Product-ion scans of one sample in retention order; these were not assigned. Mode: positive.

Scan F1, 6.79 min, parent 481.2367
BEGIN PEAKS
139.039: 35
140.071: 14
144.082: 100
165.056: 15
170.097: 13
182.094: 14
210.092: 14
308.128: 19
349.156: 18
351.171: 19
END PEAKS

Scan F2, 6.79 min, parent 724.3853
BEGIN PEAKS
164.072: 4
166.085: 4
178.086: 2
196.097: 16
197.099: 2
296.150: 100
297.153: 18
298.156: 3
308.111: 4
351.154: 3
END PEAKS

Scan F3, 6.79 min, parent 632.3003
BEGIN PEAKS
179.070: 61
181.086: 21
208.097: 17
211.096: 29
222.113: 47
236.092: 60
240.123: 32
250.109: 38
254.139: 100
255.141: 18
END PEAKS

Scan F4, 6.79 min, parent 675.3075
BEGIN PEAKS
164.073: 51
178.086: 72
264.123: 92
278.136: 69
280.117: 58
293.113: 100
294.098: 85
307.161: 93
336.154: 76
352.154: 49
END PEAKS

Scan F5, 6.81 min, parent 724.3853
BEGIN PEAKS
164.071: 9
166.085: 7
178.085: 5
196.096: 14
296.150: 100
297.151: 15
308.111: 7
312.122: 10
328.117: 6
351.153: 7
END PEAKS

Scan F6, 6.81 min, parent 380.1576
BEGIN PEAKS
117.071: 9
139.038: 6
143.073: 13
144.081: 100
145.084: 7
207.094: 7
233.070: 8
289.066: 7
372.145: 18
373.147: 7
END PEAKS

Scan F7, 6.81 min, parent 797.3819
BEGIN PEAKS
144.083: 9
146.060: 31
182.081: 30
188.071: 100
189.073: 13
347.140: 13
369.144: 47
370.149: 12
383.159: 7
797.375: 5
END PEAKS

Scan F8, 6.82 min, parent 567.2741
BEGIN PEAKS
144.083: 28
154.088: 26
179.069: 43
188.066: 31
196.096: 60
208.097: 100
211.096: 28
228.123: 29
240.124: 67
340.156: 40
END PEAKS

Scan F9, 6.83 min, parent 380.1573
BEGIN PEAKS
115.055: 11
143.074: 32
144.081: 100
145.084: 11
170.086: 12
180.065: 13
206.086: 19
225.096: 22
235.087: 13
372.142: 11
END PEAKS

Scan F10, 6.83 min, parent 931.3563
BEGIN PEAKS
179.071: 7
208.097: 77
209.100: 16
211.094: 25
222.116: 8
240.123: 100
241.125: 7
351.164: 8
692.228: 8
693.233: 8
END PEAKS

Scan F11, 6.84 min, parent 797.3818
BEGIN PEAKS
118.062: 11
144.082: 11
146.060: 27
182.083: 24
188.070: 100
189.075: 26
347.136: 51
348.138: 10
369.145: 47
370.147: 12
END PEAKS

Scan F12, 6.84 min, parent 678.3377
BEGIN PEAKS
178.086: 39
250.109: 24
262.108: 28
278.138: 61
282.097: 23
284.111: 32
294.096: 100
307.167: 24
321.182: 27
337.139: 35
END PEAKS

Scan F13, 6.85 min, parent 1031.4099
BEGIN PEAKS
179.070: 8
180.101: 6
208.096: 71
209.099: 8
211.096: 18
222.112: 12
240.123: 100
241.125: 13
792.286: 8
1031.405: 12
END PEAKS

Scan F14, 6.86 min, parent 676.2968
BEGIN PEAKS
164.072: 24
178.087: 27
262.106: 24
278.139: 100
282.096: 18
293.111: 26
294.096: 72
321.181: 29
336.155: 19
337.139: 29
END PEAKS

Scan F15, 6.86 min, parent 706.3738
BEGIN PEAKS
144.081: 5
164.071: 16
236.164: 6
254.136: 6
278.138: 100
279.142: 11
280.150: 8
292.153: 5
294.096: 8
310.161: 8
END PEAKS

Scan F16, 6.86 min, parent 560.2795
BEGIN PEAKS
139.039: 8
144.081: 12
146.062: 11
164.070: 35
166.083: 11
170.096: 18
178.086: 100
210.115: 8
221.129: 39
222.127: 7
END PEAKS

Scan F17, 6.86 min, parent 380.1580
BEGIN PEAKS
117.070: 12
118.072: 10
139.039: 12
143.073: 17
144.081: 100
145.080: 12
170.095: 14
180.071: 14
358.128: 10
372.143: 17
END PEAKS

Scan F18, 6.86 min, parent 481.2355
BEGIN PEAKS
139.040: 39
144.081: 100
145.084: 24
156.080: 24
164.083: 17
208.099: 35
209.102: 19
220.111: 23
263.093: 20
349.161: 28
END PEAKS

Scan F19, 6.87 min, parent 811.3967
BEGIN PEAKS
118.066: 4
144.082: 7
146.060: 28
166.086: 5
188.071: 100
189.074: 20
196.097: 55
197.101: 5
383.159: 56
384.162: 10
END PEAKS

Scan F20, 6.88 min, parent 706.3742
BEGIN PEAKS
164.071: 26
254.140: 5
278.139: 100
279.141: 16
280.152: 9
282.098: 5
292.153: 4
294.096: 8
308.110: 6
310.166: 8
END PEAKS

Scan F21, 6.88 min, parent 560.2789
BEGIN PEAKS
144.083: 12
146.061: 11
152.071: 12
164.071: 16
170.097: 22
178.086: 100
179.088: 16
210.112: 10
221.128: 55
379.200: 18
END PEAKS

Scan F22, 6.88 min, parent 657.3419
BEGIN PEAKS
139.037: 50
165.055: 33
208.097: 32
254.141: 31
264.122: 100
277.192: 41
278.140: 90
321.179: 41
352.154: 45
657.338: 54
END PEAKS

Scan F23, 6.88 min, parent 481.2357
BEGIN PEAKS
139.039: 37
143.079: 28
144.081: 100
165.055: 24
182.092: 27
216.105: 25
263.079: 22
307.142: 22
308.130: 22
351.172: 26
END PEAKS

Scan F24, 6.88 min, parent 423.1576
BEGIN PEAKS
109.067: 10
144.081: 26
165.054: 100
181.079: 10
220.105: 10
285.099: 20
341.082: 11
345.118: 19
351.168: 11
373.116: 14
END PEAKS

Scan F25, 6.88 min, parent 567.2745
BEGIN PEAKS
139.041: 28
144.079: 21
170.097: 28
179.070: 24
196.098: 100
199.098: 26
208.096: 66
211.096: 44
228.124: 33
565.250: 49
END PEAKS

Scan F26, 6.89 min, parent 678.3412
BEGIN PEAKS
178.088: 40
250.108: 44
262.107: 49
264.122: 46
278.138: 100
279.138: 33
280.120: 34
294.099: 72
305.149: 63
321.181: 58
END PEAKS

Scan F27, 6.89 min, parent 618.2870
BEGIN PEAKS
144.081: 18
179.067: 21
208.098: 100
209.099: 30
222.109: 16
223.118: 16
226.108: 32
240.124: 63
258.133: 44
307.147: 45
END PEAKS

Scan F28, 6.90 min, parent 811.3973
BEGIN PEAKS
144.080: 6
146.061: 35
147.064: 3
170.061: 3
188.071: 100
189.074: 11
196.097: 38
197.099: 6
383.160: 42
384.164: 12
END PEAKS

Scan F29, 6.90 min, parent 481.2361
BEGIN PEAKS
139.039: 34
143.073: 24
144.081: 100
145.085: 19
156.082: 19
169.088: 18
170.093: 26
210.090: 16
236.114: 16
349.152: 24
END PEAKS

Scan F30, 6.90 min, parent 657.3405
BEGIN PEAKS
164.071: 46
165.056: 41
170.096: 51
212.108: 38
254.138: 65
264.123: 100
266.138: 44
278.139: 97
321.180: 66
384.178: 67
END PEAKS

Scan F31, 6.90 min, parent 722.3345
BEGIN PEAKS
166.086: 17
196.097: 18
296.112: 16
296.149: 53
308.111: 100
310.125: 25
310.164: 19
326.125: 29
351.155: 46
352.158: 16
END PEAKS

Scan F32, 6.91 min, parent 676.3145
BEGIN PEAKS
178.086: 40
262.107: 59
278.138: 100
292.162: 69
293.113: 94
294.097: 85
305.148: 45
321.182: 41
336.156: 72
337.142: 51
END PEAKS

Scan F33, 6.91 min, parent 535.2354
BEGIN PEAKS
118.062: 32
144.082: 100
188.070: 28
247.122: 31
268.129: 36
325.118: 28
331.142: 65
332.140: 42
348.175: 45
535.236: 56
END PEAKS

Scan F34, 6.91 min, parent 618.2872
BEGIN PEAKS
170.092: 30
208.097: 100
209.100: 24
226.108: 40
240.121: 62
241.127: 36
258.134: 45
307.142: 69
309.166: 28
542.263: 24
END PEAKS

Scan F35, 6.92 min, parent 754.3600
BEGIN PEAKS
166.084: 12
178.087: 21
223.145: 13
275.137: 10
296.112: 12
307.164: 19
308.113: 100
309.115: 25
351.155: 91
352.157: 22
END PEAKS

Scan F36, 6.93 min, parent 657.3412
BEGIN PEAKS
164.071: 34
178.088: 30
222.114: 22
254.138: 36
264.122: 100
266.139: 29
277.190: 25
278.138: 62
321.178: 37
384.180: 33
END PEAKS

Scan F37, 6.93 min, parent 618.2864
BEGIN PEAKS
179.073: 19
208.096: 100
209.098: 19
211.095: 24
224.129: 15
226.107: 58
227.109: 17
240.122: 40
258.135: 51
307.144: 19
END PEAKS

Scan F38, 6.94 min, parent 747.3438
BEGIN PEAKS
144.080: 31
146.061: 28
170.096: 20
178.088: 21
188.070: 100
189.074: 30
221.129: 40
321.161: 20
351.136: 19
408.190: 22
END PEAKS

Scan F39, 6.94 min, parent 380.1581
BEGIN PEAKS
115.054: 7
117.071: 6
139.039: 10
143.073: 15
144.082: 100
145.084: 6
165.054: 5
179.061: 5
180.068: 12
372.144: 15
END PEAKS

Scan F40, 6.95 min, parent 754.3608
BEGIN PEAKS
178.085: 21
223.143: 12
296.114: 13
307.163: 16
308.113: 100
309.116: 20
342.133: 8
351.158: 89
352.156: 19
385.177: 9
END PEAKS

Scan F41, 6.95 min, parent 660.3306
BEGIN PEAKS
164.070: 37
178.085: 27
250.112: 21
264.123: 91
266.101: 52
266.137: 37
277.191: 25
278.139: 100
280.117: 26
321.180: 39
END PEAKS

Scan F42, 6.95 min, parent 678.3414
BEGIN PEAKS
178.087: 22
264.123: 26
277.191: 23
278.138: 100
282.131: 26
294.097: 79
295.104: 23
296.148: 24
321.179: 65
337.136: 19
END PEAKS

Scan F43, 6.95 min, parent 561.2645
BEGIN PEAKS
165.054: 35
166.086: 47
170.095: 56
178.086: 39
179.072: 100
180.074: 34
208.098: 58
221.127: 41
222.114: 55
240.124: 71
END PEAKS

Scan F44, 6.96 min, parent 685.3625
BEGIN PEAKS
178.086: 28
180.101: 34
197.107: 42
206.109: 28
234.147: 54
236.164: 48
308.113: 57
431.255: 100
641.370: 67
642.371: 31
END PEAKS

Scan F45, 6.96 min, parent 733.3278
BEGIN PEAKS
144.081: 12
166.086: 6
196.096: 18
281.127: 21
292.147: 7
310.165: 100
365.147: 10
451.183: 8
731.303: 11
733.320: 10
END PEAKS

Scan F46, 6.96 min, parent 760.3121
BEGIN PEAKS
144.082: 10
170.096: 9
178.090: 10
188.071: 9
208.097: 7
221.127: 7
330.135: 8
349.153: 9
351.168: 100
352.174: 21
END PEAKS

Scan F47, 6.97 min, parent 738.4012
BEGIN PEAKS
164.072: 6
166.088: 4
196.098: 18
280.154: 3
294.096: 8
310.165: 100
311.168: 19
312.121: 20
312.170: 4
337.138: 8
END PEAKS

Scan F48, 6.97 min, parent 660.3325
BEGIN PEAKS
164.071: 30
178.086: 23
264.123: 100
265.126: 24
266.102: 27
266.137: 49
277.191: 39
278.138: 85
279.140: 19
321.179: 44
END PEAKS

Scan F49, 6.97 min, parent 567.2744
BEGIN PEAKS
138.055: 26
139.039: 11
144.082: 36
179.067: 22
208.099: 100
209.102: 14
211.096: 45
212.103: 12
240.123: 67
241.127: 13
END PEAKS

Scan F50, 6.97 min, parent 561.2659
BEGIN PEAKS
139.039: 29
144.082: 34
166.085: 100
170.098: 19
178.087: 30
179.070: 49
208.098: 31
211.097: 21
222.112: 38
352.154: 25
END PEAKS

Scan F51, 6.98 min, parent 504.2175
BEGIN PEAKS
139.040: 18
144.081: 19
164.072: 56
165.078: 18
188.069: 18
222.089: 15
234.150: 79
235.153: 31
278.138: 100
279.140: 31
END PEAKS

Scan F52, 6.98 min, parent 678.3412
BEGIN PEAKS
252.121: 12
264.123: 26
266.138: 18
278.140: 38
282.098: 15
294.098: 100
295.101: 15
321.179: 26
337.139: 28
352.154: 17
END PEAKS

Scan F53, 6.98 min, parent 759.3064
BEGIN PEAKS
144.081: 30
165.053: 20
222.093: 27
264.123: 24
330.134: 44
349.155: 48
351.170: 100
352.175: 32
435.188: 23
759.310: 28
END PEAKS

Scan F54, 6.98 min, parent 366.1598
BEGIN PEAKS
143.073: 25
144.081: 100
145.084: 11
250.110: 9
251.118: 15
261.101: 11
279.113: 52
280.113: 10
303.112: 9
314.126: 10
END PEAKS

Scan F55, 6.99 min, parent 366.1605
BEGIN PEAKS
115.054: 7
143.073: 12
144.081: 100
145.084: 13
250.111: 10
251.116: 16
279.112: 46
280.116: 10
303.113: 14
314.126: 15
END PEAKS

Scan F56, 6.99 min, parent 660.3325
BEGIN PEAKS
164.071: 31
166.088: 8
264.123: 100
265.127: 23
266.101: 12
266.137: 20
277.189: 7
278.138: 34
280.117: 6
321.179: 14
END PEAKS

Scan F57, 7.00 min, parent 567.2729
BEGIN PEAKS
138.055: 22
144.080: 21
146.061: 9
180.104: 9
188.074: 10
208.096: 100
209.097: 10
211.097: 20
240.123: 48
328.148: 13
END PEAKS

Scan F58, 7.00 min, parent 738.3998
BEGIN PEAKS
144.080: 8
164.068: 7
196.097: 15
208.098: 5
280.153: 5
310.165: 100
311.167: 14
312.122: 23
337.138: 5
337.169: 6
END PEAKS

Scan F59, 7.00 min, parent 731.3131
BEGIN PEAKS
144.079: 34
222.109: 41
279.110: 27
287.114: 64
359.095: 27
381.145: 26
421.211: 28
457.200: 80
458.203: 36
731.307: 100
END PEAKS

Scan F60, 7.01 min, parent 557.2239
BEGIN PEAKS
144.082: 28
166.086: 28
179.071: 9
208.097: 13
240.115: 10
242.085: 8
322.141: 10
329.125: 10
331.144: 100
332.146: 25
END PEAKS

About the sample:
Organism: Psychotria acuminata
Instrument: impact
Preparation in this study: Plant extracts analysed at 10x, 20x or 100x dilution by LC-MS/MS on a Bruker impact QTOF.
Run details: material: plant extract; dose: 10x dilution
Title: Psychotria Plant Extracts
Accession: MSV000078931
